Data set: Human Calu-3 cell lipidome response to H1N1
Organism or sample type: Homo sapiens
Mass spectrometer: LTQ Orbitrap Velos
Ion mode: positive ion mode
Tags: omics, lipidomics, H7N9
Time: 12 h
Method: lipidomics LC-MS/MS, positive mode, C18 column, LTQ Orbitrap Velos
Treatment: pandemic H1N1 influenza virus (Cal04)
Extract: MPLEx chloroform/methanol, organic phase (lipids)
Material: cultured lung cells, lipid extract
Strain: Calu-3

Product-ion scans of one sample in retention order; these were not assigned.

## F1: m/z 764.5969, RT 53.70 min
124.9997;6.5
127.0041;2.4
184.0730;100.0
185.0767;44.1
186.0774;47.2
187.0811;9.7

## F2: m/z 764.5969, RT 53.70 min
184.0249;100.0
185.0778;65.4
185.9679;50.7
187.1099;7.0
188.0313;6.1
383.1832;2.3
498.2372;4.1
499.3781;9.9
609.5495;6.5
666.7229;3.9
667.6530;21.4
705.5671;47.5
706.5157;11.6
721.6428;16.1

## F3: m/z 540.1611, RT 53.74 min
149.0446;63.8
150.0432;14.8
151.0413;51.9
167.0555;14.2
223.0798;11.4
281.0506;24.4
282.0510;23.5
283.0478;82.4
284.0482;28.1
285.0451;28.9
299.0612;25.4
300.0620;23.9
301.0585;100.0
302.0596;33.4
303.0562;40.6
346.9730;20.8
348.9703;19.0
361.0250;14.1
363.0236;12.7
417.0341;25.4
418.0346;18.4
419.0320;75.0

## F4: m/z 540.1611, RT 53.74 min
281.0498;3.3
282.0739;2.4
283.0805;12.2
284.0984;3.0
285.0633;4.1
506.4625;2.6
507.1211;30.0
523.1138;100.0

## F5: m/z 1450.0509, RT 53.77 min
362.3395;12.3
364.1985;23.1
365.3991;16.5
584.5446;21.6
690.6395;26.4
704.7090;17.0
706.6548;56.5
716.4552;15.8
719.8430;12.0
720.6082;11.3
724.6764;61.5
725.6431;75.3
726.6195;54.9
732.5437;13.2
744.6355;100.0
745.6544;40.0
746.7134;15.4
758.6434;29.5
760.7516;33.4
888.9341;13.5
948.8942;26.7
1391.0815;26.2

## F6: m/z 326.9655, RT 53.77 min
311.9409;1.4
326.9649;100.0

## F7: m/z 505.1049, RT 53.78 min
147.0656;7.5
149.0446;100.0
150.0430;9.8
151.0412;29.6
167.0553;13.0
221.0840;17.4
223.0806;6.9
239.0969;6.9
281.0501;40.8
282.0501;19.6
283.0470;33.7
299.0614;28.3
300.0603;17.4
301.0585;42.0
328.9619;16.1
343.0142;13.2
344.9740;14.3
345.9771;8.3
346.9737;32.0
361.0252;19.2
415.0331;8.0
417.0341;44.0

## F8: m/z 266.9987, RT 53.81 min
224.9782;100.0

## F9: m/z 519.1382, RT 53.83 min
143.9070;4.8
149.0445;92.9
166.0403;5.9
167.0556;16.8
221.0845;18.3
225.0432;9.2
237.7657;5.4
248.9819;7.9
281.0504;90.7
283.0609;5.5
294.8351;4.6
299.0610;100.0
318.7386;5.1
326.9681;9.6
344.9756;37.9
359.0305;11.3
370.6983;4.7
428.3792;5.5
490.4278;5.3

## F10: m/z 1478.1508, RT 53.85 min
717.9302;4.2
718.6384;100.0
719.5607;2.5
732.6178;11.5
734.5526;8.3
744.5999;10.8
760.6030;68.7
761.6504;3.6
774.7184;15.8
901.7181;3.6
943.7435;9.5
1419.2708;7.2

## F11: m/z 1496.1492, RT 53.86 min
734.5943;75.2
735.6305;100.0
736.6351;17.0
737.5206;2.6
748.6151;13.6
749.6588;20.2
750.6900;3.5
760.7026;84.0
761.6141;79.6
762.6614;26.7
774.6503;13.8
775.7000;18.1
776.7783;3.4
918.7629;6.1
919.6470;2.4
943.6417;6.5
944.7709;7.1
945.8478;3.8
1436.2059;8.2
1437.3157;4.5

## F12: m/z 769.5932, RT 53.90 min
183.9742;100.0
185.0171;13.3
628.4908;12.6

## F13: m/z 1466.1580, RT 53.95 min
555.4994;2.9
704.6230;6.6
705.6361;4.0
706.6174;100.0
707.6715;3.7
720.6171;3.3
745.6106;2.2
746.5643;3.9
760.6242;69.7
761.6750;9.4
774.5891;29.2
775.8734;3.4
845.7797;2.5
884.6638;3.4
889.9000;4.9
944.8401;3.0
1257.3195;2.8
1356.4934;5.1
1383.1666;2.0
1407.2654;3.9

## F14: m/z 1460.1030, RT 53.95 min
633.0730;14.0
690.6423;26.3
716.6311;75.1
718.5359;22.6
734.2174;17.6
742.7889;49.6
744.6971;100.0
766.5884;25.8
768.7917;10.9
900.7992;11.8
901.4489;15.7
927.8042;22.4
1016.4436;15.7
1055.4631;12.0
1067.1498;11.7
1101.4093;10.9
1155.5509;11.5
1228.2947;27.7
1299.0182;82.3
1346.4863;17.3
1350.0996;9.6
1435.3411;19.1

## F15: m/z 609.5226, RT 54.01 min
141.0631;7.4
187.0957;22.1
189.1911;21.7
231.2429;12.5
255.1937;15.0
266.2279;7.2
279.2477;100.0
305.2681;15.7
311.3752;20.7
312.6872;12.9
313.3662;18.5
331.3051;20.4
339.2244;17.6
399.2257;20.7
433.1948;6.6
447.3563;15.2
480.5438;25.8
509.6111;6.6
517.3295;16.1
533.6190;26.2
535.6229;25.9
591.6479;88.8

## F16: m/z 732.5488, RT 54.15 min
184.2332;38.6
464.6974;9.1
528.8835;10.3
587.7919;53.6
608.5999;21.1
609.2626;45.9
612.6018;38.5
625.8790;19.5
634.6577;100.0
689.8456;21.8

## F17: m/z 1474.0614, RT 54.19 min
706.7246;24.8
707.6976;5.9
716.6913;60.5
718.8319;3.8
720.6589;11.0
730.7378;9.7
731.5988;4.7
732.6840;7.2
734.7076;6.6
744.6442;25.1
745.5481;13.5
760.6399;100.0
768.6031;8.8
769.7645;5.8
770.6888;31.6
772.5574;3.9
774.7866;13.1
783.8550;6.0
784.5820;4.4
899.4753;4.1
953.7482;3.6
1417.0807;4.2

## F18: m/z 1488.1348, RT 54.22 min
534.8055;4.0
584.8412;4.2
664.1023;3.4
669.7742;8.1
718.6675;29.1
719.4178;16.4
743.6582;4.4
744.7219;100.0
745.6788;8.4
753.4877;10.5
770.6934;51.1
771.5295;5.5
795.5278;8.4
884.6666;11.7
886.1191;13.8
887.0328;6.0
901.4287;7.7
910.5928;7.0
911.7467;4.7
927.6040;3.9
1164.8997;9.2
1474.4830;12.2

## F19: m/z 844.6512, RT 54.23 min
182.8425;6.5
184.0005;9.8
411.4447;5.6
483.4247;4.2
506.4564;5.3
520.5283;16.0
537.6851;18.5
554.5194;18.4
560.5907;4.1
561.6145;14.8
576.3959;9.5
580.4149;11.7
582.4259;7.0
588.2848;6.7
648.8732;3.7
661.5200;14.6
682.7524;20.9
771.6282;15.7
782.6650;12.7
784.6656;14.7
785.6024;100.0
823.2283;7.5

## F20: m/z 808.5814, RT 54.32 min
146.9816;100.0
184.0730;28.6
265.2522;4.7
467.2528;6.3
603.5341;42.2
625.5160;80.3
749.5082;19.6
808.5812;7.6

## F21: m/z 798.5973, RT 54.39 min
184.0450;49.8
217.7846;6.4
223.9562;4.7
364.6969;6.1
387.4442;10.5
462.5669;14.8
468.3638;10.4
488.3133;6.8
494.0463;7.0
536.2769;7.7
634.1371;3.2
634.9126;3.9
675.4943;28.6
700.4520;24.3
739.6027;100.0
740.6418;15.3
755.5538;56.3
780.6628;13.7
798.5969;92.3

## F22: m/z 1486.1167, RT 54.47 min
715.5658;5.6
716.4885;3.5
718.5821;56.1
720.7325;5.6
723.5598;3.9
732.5169;4.2
742.4744;3.6
744.6687;19.6
756.7276;10.2
760.5856;3.9
766.7157;3.8
768.7283;100.0
782.9867;7.5
787.7225;4.7
821.8771;7.5
853.7302;7.8
891.9309;8.1
901.8998;7.3
913.1462;3.7
951.6385;7.0
1397.2605;4.6
1440.5410;4.4

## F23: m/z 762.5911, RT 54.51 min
184.0272;100.0
185.0203;28.9
186.0056;12.2
378.3605;4.0

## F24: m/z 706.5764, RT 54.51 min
183.9918;100.0
184.9448;13.8
266.3356;19.8
468.4484;2.0
524.6282;2.2
525.4105;3.8
561.5780;2.4
583.5800;7.1
586.7037;3.2
664.0070;3.0

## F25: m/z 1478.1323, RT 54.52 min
692.6454;17.4
693.7311;30.0
694.6296;11.2
707.5405;6.6
718.5541;91.2
719.7007;100.0
720.5756;39.5
732.6528;11.1
733.6799;13.9
734.5428;9.2
744.6451;5.6
745.7184;12.0
760.7137;45.8
761.6411;70.3
762.7200;32.1
774.7942;16.4
775.7718;20.3
786.6732;21.7
787.7213;25.9
943.6537;7.6
944.6956;12.3
1421.1667;6.4

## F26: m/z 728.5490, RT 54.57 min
142.0183;4.9
146.9816;17.3
164.0038;5.3
184.0725;23.1
337.2739;66.1
338.2771;100.0
339.2798;50.9
370.8980;5.3
391.2798;23.4
429.0340;5.1
491.7869;4.9
523.5087;26.5
587.5284;6.2
669.4821;88.2
674.0877;5.1
686.0423;5.3
718.6807;6.2
728.5560;27.4

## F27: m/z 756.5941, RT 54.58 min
184.0104;40.6
573.7139;16.0
611.8203;41.7
631.5535;43.8
633.0148;14.8
633.6233;77.3
658.5988;10.3
696.4231;8.5
697.4728;100.0
698.1450;15.6

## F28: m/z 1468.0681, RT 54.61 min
305.1319;5.9
648.8397;26.1
706.4639;23.8
707.6920;100.0
720.7437;20.6
729.9763;7.1
761.7024;48.7
768.4644;7.4
851.6688;9.2
868.7698;31.9
890.1980;18.3
890.8723;17.0
891.8260;24.5
944.3840;11.4
945.6724;14.0
1011.8783;3.7
1030.9829;8.2
1103.0820;22.3
1193.1437;4.6

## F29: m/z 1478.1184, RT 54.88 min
692.5863;45.0
706.6503;6.3
716.6217;4.6
717.6097;4.4
718.6510;86.8
732.7360;19.9
733.7087;13.8
734.6300;9.4
744.6250;27.9
745.6910;10.7
746.7234;9.6
759.8459;8.2
760.6300;100.0
774.7122;10.8
786.6477;37.7
787.7567;7.9
800.6545;4.2
901.8036;4.6
943.7690;8.6
969.7177;5.2
1418.4156;5.6
1419.1875;6.0

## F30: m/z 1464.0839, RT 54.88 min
577.5402;59.6
578.5464;84.7
579.6522;40.9
603.5430;48.2
604.5802;80.0
605.5708;47.8
703.6324;6.9
704.7364;14.2
718.6401;40.5
719.6261;44.3
720.6847;29.7
732.6666;100.0
733.5756;4.5
744.5427;53.8
745.5824;99.7
746.6083;77.2
760.6235;9.6
915.6561;16.3
943.7153;13.4
944.7390;6.3
1404.3750;4.9
1405.2429;7.6

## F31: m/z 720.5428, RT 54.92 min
124.9998;2.0
184.0730;100.0
185.0766;17.5
186.0774;6.3
280.2991;2.8
579.5247;11.0

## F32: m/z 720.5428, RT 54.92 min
184.0466;100.0
185.0810;12.3
186.0940;5.2
503.3336;2.2
577.6688;6.9
578.6128;6.8
579.6377;57.1
704.0737;2.3
711.3912;2.5
713.1681;4.1

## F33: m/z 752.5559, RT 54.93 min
202.2376;26.8
248.9727;20.6
412.7633;7.7
436.0920;12.0
458.7330;17.4
459.4606;14.5
489.0131;33.0
509.0587;20.6
588.4731;31.9
627.8903;100.0
649.7310;10.7
654.6946;68.6
657.7053;14.2
702.8033;24.4
731.2499;28.8
733.3124;45.4
734.9241;71.0

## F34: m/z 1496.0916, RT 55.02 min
707.0489;4.0
707.6637;8.0
708.6031;4.0
732.7017;9.7
733.6953;35.0
734.6082;75.1
735.6072;82.1
736.7047;15.1
748.7040;13.9
749.6956;17.7
760.5861;71.3
761.6230;100.0
762.6763;35.2
763.6957;5.6
774.5751;9.8
775.6337;24.2
776.6223;7.0
917.6975;4.2
918.6837;4.4
945.9713;4.9
1436.2357;8.8
1437.2905;3.8

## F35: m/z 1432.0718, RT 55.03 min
364.2207;4.2
603.6232;100.0
670.5975;3.0
688.6138;10.8
742.7336;7.1
744.6328;75.0
953.0006;5.0
1315.2629;2.5

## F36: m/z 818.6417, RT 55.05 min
184.1418;100.0
488.5130;5.8
552.2728;13.5
706.5271;23.0
818.6396;5.4

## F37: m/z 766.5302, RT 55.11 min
164.0466;7.4
184.0752;10.2
603.7412;2.2
604.6274;2.1
625.5934;43.5
626.3754;2.1
643.6783;7.6
668.5205;8.1
707.6440;16.2
723.5327;100.0
724.5760;4.7
725.2799;2.0
748.9065;2.4

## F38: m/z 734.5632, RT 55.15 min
184.1231;100.0
185.0488;12.4
189.0205;3.3
278.3394;4.2
437.3900;4.2
445.7850;2.5
463.3926;2.3
610.0809;3.7
669.6547;3.0

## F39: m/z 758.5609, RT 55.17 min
184.0699;100.0
184.9976;10.7
186.0322;2.4
634.5775;4.2
740.9296;2.5
741.9563;2.7

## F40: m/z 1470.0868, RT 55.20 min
363.4503;10.3
603.5667;100.0
604.6694;8.3
628.6147;8.4
706.9510;14.3
708.7211;18.7
709.5338;6.0
719.8666;5.9
726.6003;75.8
733.4658;10.3
734.7708;6.3
735.8169;10.8
739.5436;5.2
744.1310;18.1
744.7911;56.2
745.6191;11.9
746.4063;5.4
750.6432;20.5
762.5093;13.2
786.8318;6.3
966.8656;4.7
1281.8628;5.5

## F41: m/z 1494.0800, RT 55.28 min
603.5465;19.7
604.5884;21.4
627.6673;41.2
628.6163;44.3
726.4905;17.4
727.5570;26.0
732.6479;24.1
733.6373;69.8
734.6454;100.0
735.6736;22.2
744.7109;23.7
745.6524;13.3
750.6701;18.5
751.6039;16.7
760.6697;90.4
761.6649;68.9
762.6245;28.0
768.5275;30.3
769.5719;42.1
774.8063;19.1
775.7385;12.2
776.7441;12.2

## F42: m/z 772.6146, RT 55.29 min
184.0595;100.0
184.9923;39.0
186.0920;9.0
628.5077;2.8
630.6476;3.5
631.5977;26.0
632.4454;3.5
729.6221;5.1

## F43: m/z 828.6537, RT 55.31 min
184.0064;28.6
217.0950;18.2
461.3577;6.4
462.7512;4.4
488.3366;10.1
489.2703;13.2
490.3785;20.0
552.3643;9.4
603.5896;14.7
631.7128;12.7
687.6991;28.4
730.5482;10.0
769.4985;100.0
770.3286;15.8
785.5868;36.6
799.3481;10.1
810.9355;9.4

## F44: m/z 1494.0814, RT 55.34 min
364.2134;7.8
603.6221;16.3
627.6300;100.0
706.6239;11.3
707.7074;12.1
726.5674;54.5
732.6646;55.7
733.6412;77.9
734.7095;51.6
744.6842;23.1
747.8036;7.4
749.9566;7.9
750.7274;25.3
760.7089;63.1
761.6469;47.1
762.6980;15.3
768.5626;90.5
774.7509;10.4
775.6687;15.6
787.6305;9.8
990.8773;17.9
1434.6123;11.0

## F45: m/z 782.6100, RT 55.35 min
184.0015;14.3
344.1947;2.1
351.1672;3.2
441.0400;9.5
443.1581;2.9
599.6859;18.8
722.4391;4.0
723.4194;100.0
782.6033;32.3

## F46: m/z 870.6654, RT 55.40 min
184.1326;9.8
306.8704;8.3
333.1555;22.6
348.2514;18.3
501.3771;60.0
507.9265;17.7
578.1748;14.9
588.0180;13.4
691.8126;6.4
784.6294;40.8
785.7383;6.0
800.8036;21.5
807.8055;24.8
811.6180;100.0
828.4067;16.5
833.1174;15.8

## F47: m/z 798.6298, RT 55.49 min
184.0115;100.0
185.0224;28.9
186.0745;9.4
657.6208;6.2
739.6053;19.3
755.5985;12.7

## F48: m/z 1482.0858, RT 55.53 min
100.8716;5.4
124.9996;10.1
166.9862;6.7
184.0727;100.0
264.2672;14.7
335.1612;7.9
386.4532;6.5
414.6924;7.0
926.3278;7.1
1000.2411;6.6
1067.1063;6.9
1158.7389;8.3
1194.6089;9.2
1247.2134;8.1
1263.4716;7.9
1298.4204;15.2
1298.9714;9.3
1317.9651;9.4
1364.2701;8.5

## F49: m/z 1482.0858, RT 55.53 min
378.3497;34.1
603.6084;45.7
604.6664;71.2
720.7710;51.7
721.8524;58.6
722.7330;39.2
732.5848;30.2
734.5917;100.0
735.6473;29.0
738.7211;66.8
744.8684;60.9
745.6995;65.2
747.6642;32.4
748.7080;82.2
749.6843;51.5
761.6678;28.1
762.6379;70.9
955.8146;40.1
981.8156;31.0
1117.9371;71.0
1320.4169;29.9
1321.1121;33.3

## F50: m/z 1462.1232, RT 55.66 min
718.6113;90.6
732.7480;13.4
743.8738;2.9
744.6443;100.0
758.6914;14.6
901.6665;6.6
927.6741;5.7
1403.2421;8.1

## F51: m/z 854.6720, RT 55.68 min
184.0744;50.5
329.3907;100.0
396.1507;24.3
415.0328;14.1
459.2677;11.5
468.3491;24.0
486.4706;34.2
531.6937;16.2
554.1089;70.5
570.2711;70.2
603.7290;60.9
620.8501;16.2
669.6902;16.9
674.6276;61.8
683.1179;22.8
706.5927;26.2
757.5493;30.0
767.6193;90.4
796.6963;15.8
815.1158;22.7
819.2079;28.2
832.3274;35.0

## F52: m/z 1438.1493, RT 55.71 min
718.5983;97.8
719.5870;100.0
720.5731;41.2
732.6299;14.6
733.6110;16.8
734.7322;3.7
901.6743;7.5
902.6774;7.9
903.6381;3.1
1378.0807;4.9
1379.2229;2.9

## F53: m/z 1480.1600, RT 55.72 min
718.6169;91.4
719.6415;93.7
720.7037;27.3
721.6631;6.0
732.6156;11.7
733.7773;19.7
734.7781;14.7
735.7098;9.2
744.6796;5.1
745.7711;7.1
758.7529;6.4
759.6996;10.1
760.6382;96.8
761.6317;100.0
762.5508;20.2
774.6956;15.3
775.6354;15.1
902.6780;5.0
943.6146;9.7
944.6787;10.3
1420.0974;15.4
1421.2017;6.1

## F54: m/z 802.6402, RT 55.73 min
184.0493;100.0
184.9713;21.4
186.0984;4.3
198.0841;4.1
199.0025;4.0
407.3512;8.9
464.3384;6.0
492.4448;3.1
520.2081;9.0
552.5015;9.1
597.5854;4.4
605.5609;6.3
614.0692;3.4
617.8714;9.1
679.0679;2.9
728.7916;8.8
743.1306;2.9
743.7612;11.4
747.3278;2.5
758.1405;4.8
771.0100;5.5
785.8900;7.2

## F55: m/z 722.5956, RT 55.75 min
124.9997;2.9
184.0730;100.0
185.0767;25.6
186.0774;11.5

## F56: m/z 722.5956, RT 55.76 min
184.0543;100.0
185.0483;58.3
186.0660;15.7
482.4948;8.3
576.5482;5.7
599.5462;9.7
606.1323;12.1
625.4648;26.5
646.1346;4.8
666.2389;16.0
685.9235;7.0

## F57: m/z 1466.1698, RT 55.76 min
718.5834;21.9
719.7037;23.3
720.6561;88.7
721.6390;100.0
722.6416;31.2
732.7507;3.7
734.6498;9.6
735.7706;9.8
736.7617;4.0
744.6721;53.9
745.6376;79.7
746.6647;45.5
747.6416;16.6
748.6530;23.2
758.6364;9.6
759.6997;14.0
760.6348;10.2
904.7434;7.3
928.7302;10.4
929.6655;3.7
1405.9984;5.3
1407.2311;8.5

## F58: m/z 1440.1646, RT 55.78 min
686.5134;5.7
718.5382;21.2
719.6203;47.9
720.6179;100.0
721.6237;71.3
722.7350;14.7
723.6060;2.5
733.7074;8.6
734.7365;6.9
803.9180;2.6
805.7887;4.9
901.7234;3.7
902.5900;5.3
903.7385;3.7
1030.8010;2.2
1257.1652;3.4
1355.2308;5.6
1381.3713;7.6
1390.3938;2.0

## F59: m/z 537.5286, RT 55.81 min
281.2954;23.6
282.2790;100.0
299.3057;35.4

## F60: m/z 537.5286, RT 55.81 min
112.9344;6.6
123.0827;2.4
127.1045;11.9
141.1195;15.1
151.1972;3.3
155.1911;20.8
165.1137;2.1
167.1358;2.1
169.1176;21.8
183.1495;16.7
225.2319;36.4
239.2762;15.1
281.3108;100.0
282.3121;7.4
297.2988;20.5
299.3159;10.2
315.3852;2.3
355.3746;4.6
411.6795;3.7
450.9306;4.4
519.5198;7.1

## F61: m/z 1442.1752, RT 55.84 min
308.1422;5.1
720.7090;61.5
721.6965;100.0
722.6561;44.9
723.4515;8.0
724.7137;2.1
734.7970;9.6
735.6423;7.1
736.8207;4.8
806.7185;5.4
845.6418;3.1
903.7765;3.6
904.8007;12.8
905.7936;6.0

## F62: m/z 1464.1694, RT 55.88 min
718.6343;17.7
719.6487;18.1
720.6650;100.0
733.7087;3.2
734.6940;12.0
744.6368;74.1
745.6725;19.6
746.6408;6.4
758.6425;16.2
759.6952;3.6
903.7528;4.0
927.7164;8.4
1404.2026;2.6
1405.2961;4.0

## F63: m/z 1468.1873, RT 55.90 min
720.6455;61.9
721.6230;95.9
722.6094;70.1
723.7228;36.9
724.7284;6.4
734.7163;8.2
735.7870;16.0
736.6755;9.9
744.7028;4.7
745.8244;33.3
746.6712;72.7
747.6411;100.0
748.6281;37.8
759.7661;6.1
760.7338;9.6
761.6598;17.5
762.7493;6.7
905.7775;6.1
930.7275;7.1
931.7561;6.8
1408.2218;5.5
1409.2937;6.4
